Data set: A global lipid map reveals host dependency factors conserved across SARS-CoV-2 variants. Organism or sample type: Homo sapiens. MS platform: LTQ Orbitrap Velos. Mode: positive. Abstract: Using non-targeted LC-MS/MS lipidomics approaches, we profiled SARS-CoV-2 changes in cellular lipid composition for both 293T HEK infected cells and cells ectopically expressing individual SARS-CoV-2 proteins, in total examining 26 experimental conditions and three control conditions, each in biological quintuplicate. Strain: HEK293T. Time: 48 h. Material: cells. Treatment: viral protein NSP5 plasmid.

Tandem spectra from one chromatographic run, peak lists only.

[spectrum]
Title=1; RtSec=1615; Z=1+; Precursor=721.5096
# Product m/z	INTENSITY
703.6121	100
702.6575	64
663.2804	35
661.5065	27
660.7603	20
636.4227	22
601.5916	20
581.4028	22
437.2961	23
397.3425	26
366.3470	30
365.3605	19
364.4183	28
184.1327	96

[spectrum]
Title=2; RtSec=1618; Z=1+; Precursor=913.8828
# Product m/z	INTENSITY
897.0043	25
896.0019	23
894.8066	10
842.0331	9
841.0025	25
659.6624	9
645.6716	9
627.6523	100
341.3858	60

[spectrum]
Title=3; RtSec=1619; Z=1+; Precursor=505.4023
# Product m/z	INTENSITY
488.5099	42
487.5311	100
486.3314	8
469.5226	7
447.2935	11
445.3326	26
443.3139	7
437.4739	9
423.3244	18
419.7965	7
418.3281	14
355.8485	7
267.0265	10
252.9798	44

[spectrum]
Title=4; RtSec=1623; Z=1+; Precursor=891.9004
# Product m/z	INTENSITY
891.9017	3
605.6017	73
341.3546	100
338.3076	16
268.3016	7

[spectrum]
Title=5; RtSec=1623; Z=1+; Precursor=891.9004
# Product m/z	INTENSITY
606.3086	38
605.6917	80
341.6522	100
268.2958	5

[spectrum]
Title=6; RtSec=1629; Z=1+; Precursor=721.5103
# Product m/z	INTENSITY
704.6703	29
703.7295	98
702.7924	49
691.5526	22
663.5192	47
661.6645	32
595.3209	48
436.3610	33
407.3877	22
366.3523	64
365.1448	22
338.3530	27
184.9831	30
184.0421	100

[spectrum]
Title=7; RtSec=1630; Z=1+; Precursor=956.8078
# Product m/z	INTENSITY
938.9336	18
937.9661	26
910.7653	37
896.9308	22
718.7284	88
701.7435	16
700.6693	51
699.7017	20
673.8103	18
658.6219	41
657.5541	100
589.5051	29
496.4174	17
478.4396	27

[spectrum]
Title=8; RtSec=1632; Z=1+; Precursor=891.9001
# Product m/z	INTENSITY
891.8997	4
605.6014	72
341.4149	1
341.3543	100
341.2820	1
338.3073	15
268.3014	7

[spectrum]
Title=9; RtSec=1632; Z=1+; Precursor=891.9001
# Product m/z	INTENSITY
606.3530	28
605.7322	90
341.6521	100
268.3093	4

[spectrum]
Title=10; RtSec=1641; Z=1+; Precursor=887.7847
# Product m/z	INTENSITY
718.4516	16
645.4888	27
633.5494	16
605.5173	25
537.4927	18
507.6613	18
496.8124	17
462.9922	22
367.3276	18
346.7065	16
337.3234	17
323.9724	27
202.1340	16
184.0740	100

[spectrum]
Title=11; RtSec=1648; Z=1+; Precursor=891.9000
# Product m/z	INTENSITY
891.8998	4
605.6011	74
341.3542	100
338.3071	12
268.3012	5

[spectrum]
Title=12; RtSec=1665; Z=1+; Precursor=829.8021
# Product m/z	INTENSITY
570.5506	100
523.4751	42
299.2598	3
272.2981	9
254.2874	2
225.2226	13
137.1333	2
135.1176	3
123.1175	3
121.1018	2
111.1175	2
109.1018	5
97.1021	2
95.0860	7

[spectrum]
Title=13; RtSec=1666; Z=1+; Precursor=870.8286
# Product m/z	INTENSITY
862.2618	39
853.8237	50
852.7338	100
836.3927	37
793.5549	42
642.7621	38
603.9814	49
602.7548	38
597.6501	66
569.4167	51
565.5538	61
551.5080	77
541.7051	39
513.4861	42

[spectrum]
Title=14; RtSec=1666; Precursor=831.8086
# Product m/z	INTENSITY
814.8464	6
813.7940	7
603.6176	5
577.6073	2
575.5544	7
574.5508	2
573.5473	2
572.6212	72
571.6404	100
570.6180	39
549.6919	2
525.5702	17
524.5505	24
523.5556	11

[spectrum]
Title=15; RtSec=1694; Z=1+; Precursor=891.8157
# Product m/z	INTENSITY
605.6003	79
341.3539	100
338.3068	13
311.2386	1
268.3011	6

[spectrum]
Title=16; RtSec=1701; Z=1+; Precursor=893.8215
# Product m/z	INTENSITY
607.6114	68
606.6050	46
605.6030	12
594.5456	4
593.5447	4
592.5420	4
343.3602	15
342.3575	54
341.3540	100
340.3214	5
339.3111	7
338.3060	8
289.2546	4
268.3007	8

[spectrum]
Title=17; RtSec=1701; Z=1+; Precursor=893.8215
# Product m/z	INTENSITY
876.9651	9
637.6873	7
611.6859	6
609.6002	7
607.7336	54
606.7254	100
605.7011	52
604.6618	11
601.6395	4
594.6425	29
593.6631	31
592.6730	20
563.7078	4
342.3973	36

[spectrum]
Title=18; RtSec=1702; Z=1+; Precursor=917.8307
# Product m/z	INTENSITY
917.8239	100
900.9153	40
899.8190	8
857.8614	6
635.8017	6
632.7314	7
631.6555	7
630.7213	6
618.6795	85
617.5821	54
604.6161	43
603.4962	19
590.5397	9
589.7015	12

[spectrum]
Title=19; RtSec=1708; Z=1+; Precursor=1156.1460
# Product m/z	INTENSITY
1156.1462	2
606.6049	60
605.6017	100
587.5915	1
339.3106	6
338.3074	25
269.3050	2
268.3016	10

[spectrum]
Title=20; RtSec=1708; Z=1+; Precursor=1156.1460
# Product m/z	INTENSITY
1138.1951	10
606.2918	63
605.6755	100
587.7002	2
338.3769	14

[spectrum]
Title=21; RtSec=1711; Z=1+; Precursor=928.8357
# Product m/z	INTENSITY
910.6740	36
870.7700	94
643.4047	37
627.5376	95
605.5557	100
579.5407	62
555.5265	48
339.1539	37
323.9753	35
184.0750	62
123.1174	39
109.1025	33
98.1056	35
95.0864	62

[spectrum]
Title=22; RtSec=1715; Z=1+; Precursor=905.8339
# Product m/z	INTENSITY
888.8026	45
632.6752	40
631.6516	18
618.6641	3
606.6462	100
605.6546	52
604.6340	36
603.6317	21
592.6154	4
580.6387	2
579.7034	2
578.6255	38
577.5724	25
550.6256	2

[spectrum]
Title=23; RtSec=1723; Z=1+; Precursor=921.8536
# Product m/z	INTENSITY
921.8409	100
904.1597	10
665.5994	16
653.6760	9
651.6177	17
641.4589	5
639.6645	14
637.6119	43
627.4000	5
601.5487	12
599.3826	6
563.5392	20
556.1025	6
341.3383	5

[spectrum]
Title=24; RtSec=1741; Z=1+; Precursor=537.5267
# Product m/z	INTENSITY
520.3729	6
504.3285	6
478.5595	3
307.2578	4
282.2470	5
281.3420	100
280.2358	8
257.3117	8
239.2892	27
223.9710	4
155.1661	28
137.1655	6
127.1345	21
123.0881	8

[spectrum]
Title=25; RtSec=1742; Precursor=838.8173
# Product m/z	INTENSITY
821.9495	19
820.9196	10
791.8167	17
781.6281	11
779.8343	14
761.6104	16
583.5797	12
579.7428	23
565.5750	100
564.4937	59
551.5834	43
539.5803	25
538.5963	35
537.4628	26

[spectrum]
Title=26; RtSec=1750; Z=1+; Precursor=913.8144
# Product m/z	INTENSITY
657.7115	6
656.7161	10
655.7324	3
631.6859	9
630.6868	17
629.6834	30
628.8726	100
627.7282	19
607.7327	4
606.7298	6
602.6878	3
601.7098	5
600.6709	8
599.6802	3

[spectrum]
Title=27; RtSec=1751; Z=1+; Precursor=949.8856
# Product m/z	INTENSITY
932.8880	99
931.8022	28
889.6834	32
693.9142	33
665.6299	100
663.7047	50
651.6844	61
645.6633	33
643.6348	70
639.5460	35
637.6286	41
611.5134	40
591.7377	27
399.4468	42

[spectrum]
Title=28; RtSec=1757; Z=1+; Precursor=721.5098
# Product m/z	INTENSITY
704.6251	22
703.7752	54
702.8724	83
675.7961	25
663.5902	43
661.2146	53
638.9349	21
636.3278	35
610.2441	18
597.6760	26
580.4744	33
445.5165	25
397.3328	68
184.0581	100

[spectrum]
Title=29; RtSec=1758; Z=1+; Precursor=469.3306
# Product m/z	INTENSITY
469.3334	45
452.5346	11
451.4159	11
450.2607	3
411.2176	14
401.4230	3
387.1588	13
384.1844	7
367.2702	3
343.4116	4
329.2789	100
327.1979	3
171.1245	4
157.1854	2

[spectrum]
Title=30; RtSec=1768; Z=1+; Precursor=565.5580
# Product m/z	INTENSITY
547.7736	12
310.0904	8
309.3238	100
299.3200	8
297.2924	57
239.2792	22
197.2276	25
183.1960	35
169.2163	24
151.1667	7
141.1704	27
137.1267	8
127.1662	25
113.1551	19

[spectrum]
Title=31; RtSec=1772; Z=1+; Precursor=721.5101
# Product m/z	INTENSITY
703.6027	65
702.5844	71
686.2263	32
662.4173	45
661.4532	100
597.5970	33
581.6264	28
575.5055	29
439.6761	25
397.2906	98
366.3928	48
365.4060	27
185.1333	37
184.0379	100

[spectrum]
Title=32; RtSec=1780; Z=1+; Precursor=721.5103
# Product m/z	INTENSITY
704.7695	34
704.0604	46
703.0998	47
663.7260	83
661.4140	47
660.3977	41
653.2950	67
639.1454	35
636.5194	38
635.2228	41
562.5914	46
397.3586	100
185.1664	41
184.1449	95

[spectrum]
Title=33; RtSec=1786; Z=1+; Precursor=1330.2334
# Product m/z	INTENSITY
1330.2310	100
1314.2122	1
1313.2114	1
1312.2965	8
1285.5701	3
1268.4800	3
1244.8787	2
1242.5365	2
1226.6141	2
1074.0634	3
1060.1088	1
880.0317	1
801.6318	4
531.6874	2

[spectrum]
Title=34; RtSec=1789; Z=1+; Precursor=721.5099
# Product m/z	INTENSITY
719.9968	17
704.3803	16
703.6041	100
702.7078	21
677.2659	13
663.4086	66
661.5543	15
639.3538	33
581.1923	29
469.4940	14
397.3519	16
366.4452	14
219.1308	16
184.0639	59

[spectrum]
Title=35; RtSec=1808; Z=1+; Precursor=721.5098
# Product m/z	INTENSITY
703.6625	68
702.8159	46
663.6973	22
662.8409	25
661.5642	30
639.3532	45
636.5092	24
595.4643	41
581.4318	51
576.7170	21
561.3492	27
557.2289	33
397.3007	61
184.0887	100

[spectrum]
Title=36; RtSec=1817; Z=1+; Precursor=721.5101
# Product m/z	INTENSITY
703.5328	60
663.5329	93
662.6694	30
661.8400	37
660.9803	36
653.2104	45
639.1805	72
635.1278	30
581.3315	42
562.4044	29
527.1867	28
437.2627	38
397.2699	75
184.1591	100

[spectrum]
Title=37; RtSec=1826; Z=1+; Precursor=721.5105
# Product m/z	INTENSITY
703.8815	78
702.7582	100
663.5685	73
661.5371	46
652.9205	24
639.7809	27
639.0384	78
595.4068	17
593.2443	21
489.4409	26
483.1509	22
415.2885	26
397.2679	78
184.1724	83

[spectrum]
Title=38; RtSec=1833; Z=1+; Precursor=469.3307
# Product m/z	INTENSITY
452.3755	3
451.4488	4
411.2079	21
409.4691	4
401.1838	2
387.3124	13
384.1913	6
381.0968	2
349.3672	2
343.3309	2
329.1629	100
327.3648	5
315.1823	2
170.8931	2

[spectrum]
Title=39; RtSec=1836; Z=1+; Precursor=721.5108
# Product m/z	INTENSITY
703.7197	42
663.6016	22
662.9484	17
661.2834	17
653.1636	34
648.3389	23
639.5740	74
636.5118	26
603.4561	18
597.6555	30
571.1478	26
437.3314	18
397.3410	100
184.0368	54

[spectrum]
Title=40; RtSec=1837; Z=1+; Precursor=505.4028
# Product m/z	INTENSITY
496.6834	18
488.5635	100
449.4557	25
447.2067	45
445.3119	39
437.3533	54
433.3414	22
431.3877	32
424.1327	31
423.2987	64
403.4433	23
341.1104	23
283.1120	20
255.2713	28

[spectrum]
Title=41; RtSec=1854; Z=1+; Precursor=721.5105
# Product m/z	INTENSITY
703.7499	75
702.9144	31
663.5295	100
661.4484	48
653.2434	31
639.4572	42
636.4553	24
635.6198	22
623.7175	41
571.1099	19
465.3447	28
447.5231	20
397.2701	22
184.0022	27

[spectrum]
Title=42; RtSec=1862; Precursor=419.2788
# Product m/z	INTENSITY
401.3859	31
376.7384	7
361.3599	7
359.2285	6
350.8938	6
337.1927	35
301.3212	6
293.2383	11
275.2166	13
268.9708	99
254.9951	100
149.1072	15
137.0436	6
127.1419	10

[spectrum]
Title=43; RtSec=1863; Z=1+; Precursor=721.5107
# Product m/z	INTENSITY
704.8106	31
702.6944	37
665.6625	26
663.4672	90
661.3107	49
653.0508	30
639.2292	100
594.9473	24
581.1484	45
557.4112	27
465.3096	25
449.5414	27
397.3010	56
184.0388	83

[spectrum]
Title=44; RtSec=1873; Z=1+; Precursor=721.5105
# Product m/z	INTENSITY
703.8546	72
663.5535	83
661.6082	37
653.4332	63
652.7449	39
647.6071	60
639.2213	43
620.0081	41
597.5396	100
557.0788	49
442.3428	53
425.1060	43
397.2445	43
184.1542	53

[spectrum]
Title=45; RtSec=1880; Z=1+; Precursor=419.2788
# Product m/z	INTENSITY
401.4454	13
361.2484	8
359.1584	5
350.9518	8
337.3712	6
336.6943	14
301.3571	6
292.8669	4
275.0524	10
268.9904	100
254.9711	63
245.0799	4
187.0353	6
148.9249	15

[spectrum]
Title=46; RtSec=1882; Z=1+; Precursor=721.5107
# Product m/z	INTENSITY
703.7151	52
702.7191	38
663.2466	86
661.3287	54
653.3228	17
639.1838	100
597.7041	47
595.3777	27
581.2155	25
573.3461	17
557.2454	17
397.3732	46
185.0106	25
184.0356	55

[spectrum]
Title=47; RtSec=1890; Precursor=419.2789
# Product m/z	INTENSITY
401.4585	11
400.4543	7
361.3714	4
359.3001	5
351.1880	7
337.2268	11
336.3244	10
301.2068	4
275.1343	7
269.0553	100
255.0011	56
187.1872	4
149.0854	7
127.1122	6

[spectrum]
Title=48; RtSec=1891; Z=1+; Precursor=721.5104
# Product m/z	INTENSITY
703.6449	55
702.8771	56
686.6877	30
685.3849	35
663.5114	88
653.2656	84
639.4249	100
603.5375	34
597.7505	28
581.5861	56
571.2336	50
557.2827	34
397.3594	33
184.1541	34

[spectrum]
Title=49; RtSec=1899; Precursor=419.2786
# Product m/z	INTENSITY
401.4764	11
400.3549	3
361.2562	4
359.0977	4
350.9669	9
337.1617	17
336.3266	8
293.0996	11
289.1154	3
275.1104	7
268.9900	100
254.9637	69
149.0515	6
126.9951	7

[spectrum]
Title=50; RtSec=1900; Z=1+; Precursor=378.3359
# Product m/z	INTENSITY
378.3404	100
361.2491	54
360.3779	76
342.2925	35
336.0529	25
332.1872	27
321.1206	25
320.3784	47
292.9696	28
286.2939	30
285.3256	29
268.0915	35
260.1336	37
196.1245	30

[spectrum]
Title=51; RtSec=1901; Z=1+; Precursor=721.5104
# Product m/z	INTENSITY
704.4644	22
703.4135	45
702.5455	22
663.4315	98
661.2261	100
639.0296	70
636.3619	22
603.1954	36
595.4275	23
557.1553	56
415.2195	43
397.4070	38
338.3654	22
184.0922	77

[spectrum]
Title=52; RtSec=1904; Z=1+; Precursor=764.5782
# Product m/z	INTENSITY
747.6745	19
746.7381	100
745.5695	32
706.6448	17
704.5547	40
702.8136	13
696.4258	56
682.7211	13
681.8279	15
679.9784	18
663.6400	33
622.8466	25
479.0964	13
186.1157	14

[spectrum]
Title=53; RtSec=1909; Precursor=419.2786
# Product m/z	INTENSITY
402.1198	3
401.3979	9
400.4699	5
363.2174	3
361.2735	4
355.2726	5
351.0503	12
337.2288	12
293.1805	6
275.1018	12
269.0074	100
254.9581	76
227.2119	3
149.0093	8

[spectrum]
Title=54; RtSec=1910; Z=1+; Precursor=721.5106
# Product m/z	INTENSITY
704.5795	18
703.6847	19
702.4102	13
663.4942	46
661.3417	19
653.2514	20
639.1506	100
594.6021	13
578.7850	12
571.3309	30
491.3148	12
415.4357	16
397.3309	45
184.0600	22

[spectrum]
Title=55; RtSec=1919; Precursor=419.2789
# Product m/z	INTENSITY
403.3441	4
401.4913	18
363.2372	4
359.1031	8
351.1154	5
350.3807	4
337.1788	25
334.2247	7
293.2321	6
275.0904	9
268.9951	100
255.0122	71
149.0565	8
127.1510	5

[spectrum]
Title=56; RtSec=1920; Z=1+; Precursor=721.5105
# Product m/z	INTENSITY
703.7306	46
702.6921	33
663.4639	54
661.3058	27
653.1319	40
640.0164	25
639.2355	100
623.7360	25
581.2844	26
579.1842	45
571.2499	31
477.2516	26
397.2769	42
184.1057	47

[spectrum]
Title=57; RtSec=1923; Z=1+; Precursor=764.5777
# Product m/z	INTENSITY
747.4591	43
746.6265	100
745.8343	73
706.3279	24
697.0291	22
696.3510	22
695.0624	18
690.1812	27
682.4527	28
623.4918	21
615.0868	24
614.0544	26
498.0671	20
493.3566	22

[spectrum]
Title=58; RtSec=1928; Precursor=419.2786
# Product m/z	INTENSITY
401.4567	11
400.3544	4
363.0494	3
361.2982	4
359.2123	5
351.0755	5
337.1386	15
301.2881	5
293.2318	9
274.7127	3
268.9869	100
254.9931	64
149.0456	4
127.1369	5

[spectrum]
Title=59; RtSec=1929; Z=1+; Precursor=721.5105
# Product m/z	INTENSITY
704.5177	32
703.6766	35
702.7122	29
680.4770	18
675.4332	18
663.3400	35
661.1653	100
653.0176	75
638.9926	80
579.8751	19
557.0294	23
539.4858	18
453.4082	23
397.3243	26

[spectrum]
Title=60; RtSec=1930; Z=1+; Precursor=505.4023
# Product m/z	INTENSITY
488.5736	68
486.9991	43
447.3071	70
446.3404	36
445.3976	64
437.3452	70
436.6525	19
424.0966	29
423.2764	100
422.4107	18
420.3199	29
350.7879	20
323.2792	20
293.3081	16

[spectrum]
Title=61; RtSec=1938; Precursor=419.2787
# Product m/z	INTENSITY
402.4237	4
401.4762	13
363.2611	3
361.0846	3
359.3768	4
351.2449	10
345.3542	5
337.2119	11
293.2948	6
274.9279	4
269.0157	100
268.0604	5
255.0999	83
149.0877	6

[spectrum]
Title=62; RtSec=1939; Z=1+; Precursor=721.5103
# Product m/z	INTENSITY
703.7018	99
702.7281	54
661.3678	65
660.2061	49
653.0492	78
638.9015	100
597.5391	80
595.1483	54
571.2864	33
557.2480	59
437.2736	52
397.3290	97
366.3839	41
184.1727	63

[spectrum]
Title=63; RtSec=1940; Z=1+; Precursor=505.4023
# Product m/z	INTENSITY
487.5262	49
469.4742	23
447.3033	50
446.4683	22
445.3926	46
437.1818	100
424.2701	38
423.1318	83
419.9355	25
406.8113	20
365.0880	20
343.2840	22
342.2630	32
341.2978	33

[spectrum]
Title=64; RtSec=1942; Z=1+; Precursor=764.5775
# Product m/z	INTENSITY
747.7043	10
746.5665	100
745.5562	36
728.5317	11
706.4933	8
705.5085	15
696.7539	10
696.1011	17
682.7429	19
681.9005	11
679.5122	8
674.7249	8
663.5197	17
406.4001	13

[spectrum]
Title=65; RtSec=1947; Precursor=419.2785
# Product m/z	INTENSITY
401.4019	7
400.4489	5
361.3263	6
359.0523	9
351.0277	7
337.1662	25
293.0515	5
275.1877	3
268.9962	100
268.2115	5
254.9519	73
187.0867	4
149.0764	7
127.0593	8

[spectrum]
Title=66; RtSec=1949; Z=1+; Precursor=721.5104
# Product m/z	INTENSITY
703.8164	100
663.4653	79
653.1365	49
639.2941	59
638.6932	40
636.2093	35
595.2190	57
585.3039	42
581.3298	55
576.6735	28
557.0695	46
469.6583	31
436.3661	33
184.1296	64

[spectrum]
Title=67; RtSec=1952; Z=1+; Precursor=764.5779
# Product m/z	INTENSITY
747.5076	14
746.5315	100
745.7678	18
729.7128	13
706.4359	20
704.4693	14
696.9785	14
696.2037	32
683.2927	13
682.3637	21
663.4374	19
632.6060	11
613.5466	10
595.4728	10

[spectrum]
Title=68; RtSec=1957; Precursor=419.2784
# Product m/z	INTENSITY
401.4036	9
363.4247	2
359.2297	6
350.8443	5
337.1036	20
334.1735	3
276.7633	3
275.1280	6
268.9352	100
254.9852	72
187.0432	4
149.0616	12
127.0326	8
71.0391	3

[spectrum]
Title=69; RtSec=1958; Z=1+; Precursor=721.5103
# Product m/z	INTENSITY
703.5671	74
663.4139	38
653.2438	36
639.1135	100
637.5354	17
605.5295	16
597.5169	16
577.3848	15
449.4422	19
407.3917	14
397.3878	17
291.2796	23
261.0000	14
184.1724	19

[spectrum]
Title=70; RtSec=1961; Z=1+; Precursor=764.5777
# Product m/z	INTENSITY
747.6450	18
746.6990	100
745.5685	31
733.4751	10
729.9064	13
706.0142	11
704.8746	25
696.9985	10
696.3144	53
682.9769	27
682.1067	30
663.6211	12
629.0278	12
624.5313	11

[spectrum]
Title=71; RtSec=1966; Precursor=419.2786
# Product m/z	INTENSITY
401.4775	12
400.7347	4
361.2849	5
359.1638	5
351.1341	8
337.2501	17
336.3116	10
301.3491	5
293.2471	4
275.2382	14
268.9980	100
254.9819	81
148.9709	7
127.1060	8

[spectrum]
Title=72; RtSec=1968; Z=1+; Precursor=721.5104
# Product m/z	INTENSITY
703.7540	50
702.5174	24
663.5101	72
661.4445	45
653.3951	44
652.5961	23
639.2559	100
631.1985	21
623.4992	21
584.8643	23
581.0174	32
437.2515	23
397.3311	68
183.9608	40

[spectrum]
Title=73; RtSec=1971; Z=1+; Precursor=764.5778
# Product m/z	INTENSITY
746.8226	100
745.6334	55
734.4933	23
706.6778	25
704.7656	29
697.0494	15
696.2507	34
694.7321	11
683.2524	21
682.3206	30
663.6338	26
628.1094	19
623.8463	14
614.3215	16

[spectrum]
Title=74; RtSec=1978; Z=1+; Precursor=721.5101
# Product m/z	INTENSITY
663.4619	100
653.1707	84
639.2971	69
581.5717	33
579.1797	27
563.4916	25
561.0900	39
557.1208	52
442.0394	41
413.3110	29
397.2673	56
366.6813	40
338.4096	40
184.0537	43

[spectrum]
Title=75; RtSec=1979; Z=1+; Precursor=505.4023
# Product m/z	INTENSITY
488.5342	51
487.3451	100
447.3698	31
446.6847	10
445.3004	32
443.6740	13
437.2190	45
423.1889	62
417.4478	21
391.4064	13
365.3074	17
355.0193	13
253.0666	16
137.0882	10

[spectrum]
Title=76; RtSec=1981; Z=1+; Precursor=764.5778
# Product m/z	INTENSITY
747.6235	7
746.6486	100
745.6848	65
707.6462	13
706.3286	12
697.1193	14
696.1540	23
683.1499	8
679.2311	9
663.4519	17
615.0226	10
614.1862	25
522.0280	8
184.1082	8

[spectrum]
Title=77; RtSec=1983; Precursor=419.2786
# Product m/z	INTENSITY
401.2390	8
361.3327	8
359.0698	6
351.1505	8
337.1403	14
336.3759	3
301.3306	4
293.1441	3
275.1563	4
268.9518	100
268.1020	6
254.9153	81
149.0071	7
85.0592	3

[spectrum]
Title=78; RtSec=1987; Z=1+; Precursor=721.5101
# Product m/z	INTENSITY
703.9258	25
677.3415	25
663.6588	39
661.2704	76
653.0613	43
652.1885	26
639.2369	100
636.4941	44
621.5709	28
571.1306	41
562.4230	26
557.1968	44
498.6823	23
397.3868	44

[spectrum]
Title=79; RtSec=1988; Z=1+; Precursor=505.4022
# Product m/z	INTENSITY
488.3718	45
487.5471	55
486.4338	19
447.2623	55
445.5006	58
444.7498	24
437.1856	70
424.0848	24
423.1646	100
420.2126	18
417.3318	19
389.1982	19
361.2165	30
354.9724	28

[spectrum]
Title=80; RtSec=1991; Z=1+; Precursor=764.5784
# Product m/z	INTENSITY
747.4206	21
746.5806	100
745.6661	42
706.6552	15
704.3933	30
696.3173	30
695.6751	13
683.3834	11
682.3784	47
663.6439	11
628.9693	15
619.7018	13
614.2788	15
597.0142	14

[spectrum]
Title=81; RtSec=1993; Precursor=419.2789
# Product m/z	INTENSITY
401.2964	4
361.3579	4
359.1934	9
351.0313	8
336.9809	28
302.9427	5
275.2669	5
269.0153	100
268.1288	5
254.9720	69
186.9974	3
149.0446	9
127.1693	9
85.0838	3

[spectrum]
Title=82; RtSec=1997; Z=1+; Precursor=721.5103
# Product m/z	INTENSITY
675.4526	22
663.5226	54
661.5688	36
653.4029	26
639.6656	49
638.8532	100
580.5353	21
579.3633	30
571.2396	31
533.3770	26
489.5699	23
437.2145	28
397.2985	91
184.1127	30

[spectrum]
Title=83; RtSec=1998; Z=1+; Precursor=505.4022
# Product m/z	INTENSITY
496.9951	27
488.4075	89
487.5468	69
449.4269	29
447.2480	67
445.4397	53
437.0901	58
424.1846	22
423.2552	100
389.2387	27
388.0381	24
369.1969	36
365.1316	27
329.2937	33

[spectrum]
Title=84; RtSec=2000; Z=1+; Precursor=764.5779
# Product m/z	INTENSITY
747.4947	21
746.4841	100
745.6083	91
706.0721	28
704.7338	21
696.3444	48
682.3182	40
681.5821	20
679.5438	30
663.4965	36
619.2877	16
523.4912	19
521.3657	21
465.4176	18

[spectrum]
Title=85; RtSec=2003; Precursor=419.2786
# Product m/z	INTENSITY
402.1991	4
401.2972	9
361.1665	8
359.3173	6
351.1026	5
337.2259	17
293.2937	6
275.1396	6
268.9863	100
254.9853	57
254.0025	4
149.0442	4
137.0437	3
127.1321	7

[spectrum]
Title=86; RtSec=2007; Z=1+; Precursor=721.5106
# Product m/z	INTENSITY
703.5441	19
664.6119	19
663.5231	52
661.1226	44
653.1987	100
639.4366	58
605.2928	29
597.7752	29
585.3831	20
570.9478	19
445.1505	21
437.2750	23
397.3118	29
184.0967	37

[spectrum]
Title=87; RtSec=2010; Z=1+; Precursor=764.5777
# Product m/z	INTENSITY
746.6374	100
745.6066	47
706.7889	9
705.9712	15
704.4758	16
697.0597	9
696.1037	22
683.2414	11
682.1874	20
663.6586	11
660.1611	8
628.3353	9
614.8411	19
184.0965	8

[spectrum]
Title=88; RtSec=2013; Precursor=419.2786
# Product m/z	INTENSITY
401.4035	11
400.4756	5
361.3098	11
359.2711	7
351.1842	14
337.1986	17
336.4101	11
301.3674	5
293.1958	7
275.2490	7
268.9904	100
255.0091	83
149.0327	8
126.9890	9

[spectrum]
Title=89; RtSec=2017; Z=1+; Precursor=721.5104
# Product m/z	INTENSITY
704.5273	22
703.7355	46
675.7012	24
663.5863	53
661.7437	54
639.1562	100
636.5042	39
585.1309	21
581.4921	32
571.0099	61
557.2886	27
465.3602	23
397.3719	55
184.1567	24

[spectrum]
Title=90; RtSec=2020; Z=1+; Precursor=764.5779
# Product m/z	INTENSITY
747.5138	15
746.6141	100
745.8691	44
707.4232	12
706.6898	16
705.0115	18
696.6335	44
695.6288	12
682.2581	40
663.8085	15
628.9490	12
615.0739	13
493.3818	10
491.5635	13

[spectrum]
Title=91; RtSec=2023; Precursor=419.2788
# Product m/z	INTENSITY
402.2713	6
401.4130	6
400.3201	3
359.1976	7
351.1155	6
337.0196	32
301.2161	4
293.2156	4
275.2019	11
268.9940	100
267.9601	6
254.9898	66
149.0429	6
127.1128	5
